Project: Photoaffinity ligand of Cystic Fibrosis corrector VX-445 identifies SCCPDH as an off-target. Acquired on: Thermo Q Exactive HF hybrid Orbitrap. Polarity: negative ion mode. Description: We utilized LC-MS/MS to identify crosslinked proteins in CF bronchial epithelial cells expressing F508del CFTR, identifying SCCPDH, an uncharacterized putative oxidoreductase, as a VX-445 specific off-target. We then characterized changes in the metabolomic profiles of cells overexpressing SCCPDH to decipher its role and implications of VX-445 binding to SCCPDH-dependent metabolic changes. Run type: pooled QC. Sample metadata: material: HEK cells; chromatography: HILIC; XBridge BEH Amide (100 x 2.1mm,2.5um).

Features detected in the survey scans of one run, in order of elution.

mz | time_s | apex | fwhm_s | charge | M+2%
287.110 | 130 | 4.0e4 | 4 | - | -
129.036 | 130 | 3.4e4 | 6 | - | -
160.935 | 131 | 4.4e4 | 19 | - | -
176.038 | 132 | 1.2e5 | 2 | - | -
87.009 | 132 | 5.8e4 | 2 | - | -
179.014 | 132 | 4.5e4 | 5 | - | -
300.903 | 133 | 3.3e4 | 8 | - | -
136.862 | 133 | 3.2e4 | 3 | - | -
206.017 | 133 | 2.9e4 | 11 | - | -
133.011 | 133 | 2.0e5 | 4 | - | -
176.038 | 134 | 1.5e5 | 6 | - | -
218.031 | 134 | 1.2e5 | 9 | - | -
219.027 | 134 | 9.0e4 | 9 | - | -
106.040 | 134 | 8.5e4 | 1 | - | -
129.020 | 134 | 3.9e4 | 4 | - | -
249.021 | 134 | 2.4e5 | 10 | - | -
248.024 | 134 | 2.4e5 | 5 | - | -
217.034 | 134 | 5.9e4 | 9 | - | -
245.030 | 134 | 2.7e4 | 9 | - | -
131.013 | 134 | 2.1e5 | 12 | - | -
203.015 | 134 | 1.4e5 | 4 | - | -
202.019 | 134 | 1.4e5 | 10 | - | -
232.012 | 134 | 1.1e5 | 8 | - | -
89.005 | 134 | 1.0e5 | 16 | - | -
220.029 | 134 | 5.8e4 | 10 | - | -
150.026 | 134 | 3.9e4 | 11 | - | -
133.011 | 135 | 2.0e5 | 10 | - | -
135.010 | 135 | 1.2e5 | 6 | - | -
221.026 | 135 | 5.7e4 | 9 | - | -
87.009 | 135 | 5.4e4 | 5 | - | -
203.021 | 135 | 2.4e5 | 12 | - | -
233.009 | 135 | 1.3e5 | 9 | - | -
247.028 | 135 | 9.4e4 | 9 | - | -
98.061 | 135 | 3.0e4 | 8 | - | -
306.045 | 135 | 2.8e4 | 8 | - | -
276.019 | 135 | 2.8e4 | 9 | - | -
526.166 | 136 | 1.7e5 | 8 | - | -
573.391 | 136 | 1.7e5 | 23 | - | -
262.038 | 136 | 8.1e4 | 8 | - | -
263.034 | 136 | 5.3e4 | 8 | - | -
274.040 | 136 | 3.2e4 | 5 | - | -
221.023 | 136 | 2.8e4 | 12 | - | -
203.015 | 136 | 1.5e5 | 5 | - | -
130.016 | 136 | 1.5e5 | 12 | - | -
157.015 | 136 | 8.0e4 | 12 | - | -
246.026 | 136 | 5.8e4 | 9 | - | -
201.022 | 136 | 4.8e4 | 9 | - | -
247.023 | 136 | 4.5e4 | 8 | - | -
175.020 | 136 | 4.3e4 | 10 | - | -
277.016 | 136 | 3.0e4 | 8 | - | -
132.015 | 136 | 1.0e5 | 13 | - | -
261.042 | 136 | 5.2e4 | 8 | - | -
176.022 | 136 | 5.0e4 | 11 | - | -
231.016 | 136 | 2.9e4 | 8 | - | -
231.029 | 136 | 1.4e5 | 7 | - | -
117.019 | 136 | 1.3e5 | 7 | - | -
151.022 | 136 | 7.0e4 | 12 | - | -
73.029 | 136 | 4.8e4 | 6 | - | -
177.018 | 137 | 7.3e4 | 10 | - | -
574.394 | 137 | 4.7e4 | 22 | - | -
220.027 | 137 | 3.6e4 | 12 | - | -
103.024 | 137 | 4.0e4 | 11 | - | -
166.050 | 137 | 7.7e4 | 18 | - | -
174.024 | 137 | 4.5e4 | 10 | - | -
275.037 | 137 | 3.7e4 | 6 | - | -
207.018 | 137 | 3.2e4 | 11 | - | -
116.035 | 138 | 7.5e4 | 5 | - | -
106.041 | 138 | 7.5e4 | 2 | - | -
527.169 | 138 | 4.4e4 | 9 | - | -
137.035 | 138 | 3.3e4 | 7 | - | -
203.054 | 138 | 2.7e4 | 9 | - | -
229.037 | 138 | 2.6e4 | 6 | - | -
135.010 | 138 | 1.1e5 | 3 | - | -
230.033 | 138 | 1.0e5 | 7 | - | -
116.999 | 138 | 3.6e4 | 13 | - | -
134.014 | 138 | 2.9e4 | 12 | - | -
540.331 | 138 | 2.6e4 | 20 | - | -
220.065 | 138 | 3.0e4 | 7 | - | -
87.009 | 138 | 4.8e4 | 2 | - | -
179.014 | 140 | 5.2e4 | 7 | - | -
124.121 | 140 | 6.2e4 | 5 | - | -
136.862 | 140 | 3.2e4 | 3 | - | -
135.010 | 140 | 9.7e4 | 5 | - | -
132.012 | 140 | 2.6e4 | 16 | - | -
259.061 | 141 | 3.8e4 | 6 | - | -
258.065 | 141 | 2.8e4 | 6 | - | -
145.050 | 141 | 8.4e4 | 11 | - | -
171.046 | 141 | 3.2e4 | 7 | - | -
106.041 | 143 | 9.3e4 | 1 | - | -
178.018 | 143 | 4.2e4 | 16 | - | -
133.009 | 143 | 3.6e4 | 16 | - | -
136.862 | 143 | 3.2e4 | 3 | - | -
162.838 | 144 | 5.7e4 | 17 | - | -
160.841 | 144 | 6.0e4 | 17 | - | -
161.024 | 144 | 3.6e4 | 2 | - | -
173.045 | 145 | 7.1e4 | 9 | - | -
247.042 | 145 | 4.2e4 | 1 | - | -
246.045 | 145 | 4.0e4 | 1 | - | -
171.946 | 145 | 3.9e4 | 2 | - | -
159.027 | 145 | 1.6e5 | 2 | 1 | -
201.041 | 145 | 8.7e4 | 1 | - | -
158.031 | 145 | 6.9e4 | 2 | - | -
177.038 | 145 | 6.1e4 | 1 | - | -
204.033 | 145 | 2.9e4 | 2 | - | -
176.041 | 145 | 2.6e4 | 1 | - | -
201.038 | 145 | 1.6e5 | 1 | - | -
133.031 | 145 | 9.9e4 | 2 | - | -
237.005 | 145 | 7.6e4 | 2 | - | -
275.056 | 145 | 6.2e4 | 2 | - | -
274.060 | 145 | 5.1e4 | 2 | - | -
179.033 | 145 | 4.0e4 | 2 | - | -
236.008 | 145 | 3.4e4 | 2 | - | -
232.935 | 145 | 2.6e4 | 3 | - | -
132.034 | 145 | 2.6e4 | 1 | - | -
259.044 | 145 | 2.5e4 | 1 | - | -
231.048 | 146 | 4.9e4 | 2 | - | -
233.044 | 146 | 1.2e5 | 3 | - | -
774.531 | 146 | 3.3e4 | 3 | - | -
232.048 | 146 | 6.4e4 | 3 | - | -
155.951 | 147 | 5.9e4 | 3 | - | -
205.052 | 147 | 3.5e4 | 3 | - | -
406.996 | 147 | 3.5e4 | 1 | - | -
217.012 | 147 | 4.4e4 | 2 | - | -
244.968 | 147 | 4.0e4 | 2 | - | -
160.029 | 147 | 9.2e4 | 7 | - | -
90.030 | 147 | 8.2e4 | 2 | - | -
463.023 | 147 | 3.5e4 | 2 | - | -
192.998 | 148 | 1.3e5 | 11 | - | -
134.030 | 148 | 5.7e4 | 2 | - | -
337.029 | 148 | 3.0e4 | 4 | - | -
448.180 | 148 | 1.3e5 | 4 | - | -
135.026 | 148 | 1.9e5 | 14 | - | -
325.008 | 149 | 7.7e4 | 6 | - | -
231.967 | 149 | 1.8e5 | 4 | - | -
236.971 | 149 | 6.3e4 | 2 | - | -
323.007 | 149 | 9.8e4 | 6 | - | -
130.992 | 149 | 7.9e4 | 28 | - | -
187.675 | 149 | 6.2e4 | 5 | - | -
786.531 | 149 | 5.6e4 | 6 | - | -
447.184 | 149 | 9.7e4 | 3 | - | -
234.976 | 149 | 9.7e4 | 7 | - | -
259.001 | 149 | 9.4e4 | 5 | - | -
218.532 | 149 | 6.0e4 | 6 | - | -
373.010 | 150 | 8.0e4 | 11 | - | -
761.518 | 150 | 7.2e4 | 4 | - | -
437.022 | 150 | 7.0e4 | 4 | - | -
186.411 | 150 | 6.4e4 | 7 | - | -
217.012 | 150 | 5.9e4 | 2 | - | -
351.008 | 150 | 5.7e4 | 6 | - | -
232.975 | 150 | 2.3e5 | 10 | - | -
94.995 | 150 | 6.9e4 | 7 | - | -
229.952 | 150 | 9.9e4 | 7 | - | -
192.989 | 150 | 5.0e4 | 5 | - | -
180.059 | 150 | 6.7e4 | 2 | - | -
323.013 | 151 | 1.3e5 | 3 | - | -
221.012 | 151 | 1.3e5 | 13 | - | -
519.026 | 151 | 4.4e4 | 4 | - | -
155.951 | 151 | 9.5e4 | 4 | - | -
339.008 | 151 | 8.2e4 | 3 | - | -
244.968 | 151 | 6.4e4 | 4 | - | -
134.030 | 151 | 5.7e4 | 4 | - | -
885.552 | 151 | 1.1e5 | 11 | - | -
188.949 | 151 | 1.0e5 | 6 | - | -
405.017 | 151 | 6.0e4 | 9 | - | -
117.018 | 151 | 4.4e4 | 3 | - | -
788.546 | 152 | 9.6e4 | 8 | - | -
226.995 | 152 | 5.4e4 | 3 | - | -
760.514 | 152 | 1.3e5 | 3 | - | -
202.041 | 152 | 6.5e4 | 3 | - | -
103.003 | 153 | 1.0e5 | 7 | - | -
99.926 | 153 | 7.3e4 | 28 | - | -
301.012 | 153 | 3.8e4 | 3 | - | -
132.867 | 153 | 7.8e4 | 3 | - | -
451.002 | 153 | 4.1e4 | 4 | - | -
308.998 | 153 | 7.8e4 | 10 | - | -
368.999 | 153 | 5.9e4 | 3 | - | -
218.988 | 153 | 4.2e4 | 10 | - | -
116.995 | 153 | 3.7e4 | 4 | - | -
174.059 | 153 | 7.2e4 | 9 | - | -
387.026 | 153 | 5.2e4 | 10 | - | -
317.007 | 153 | 4.5e4 | 4 | - | -
389.006 | 153 | 3.9e4 | 3 | - | -
469.029 | 153 | 3.5e4 | 6 | - | -
789.549 | 154 | 5.9e4 | 5 | - | -
278.981 | 154 | 3.1e4 | 4 | - | -
252.088 | 154 | 8.2e4 | 6 | - | -
144.959 | 154 | 5.6e4 | 15 | - | -
595.023 | 154 | 3.0e4 | 2 | - | -
187.048 | 154 | 2.3e5 | 2 | - | -
443.016 | 154 | 4.8e4 | 3 | - | -
145.050 | 154 | 4.1e4 | 21 | - | -
440.998 | 154 | 4.0e4 | 4 | - | -
239.003 | 154 | 3.8e4 | 3 | - | -
217.012 | 154 | 2.6e4 | 2 | - | -
437.023 | 154 | 5.2e4 | 5 | - | -
445.031 | 154 | 4.3e4 | 2 | - | -
337.029 | 154 | 3.8e4 | 8 | - | -
175.060 | 154 | 3.2e4 | 6 | - | -
223.020 | 154 | 2.7e4 | 6 | - | -
471.008 | 154 | 2.5e4 | 8 | - | -
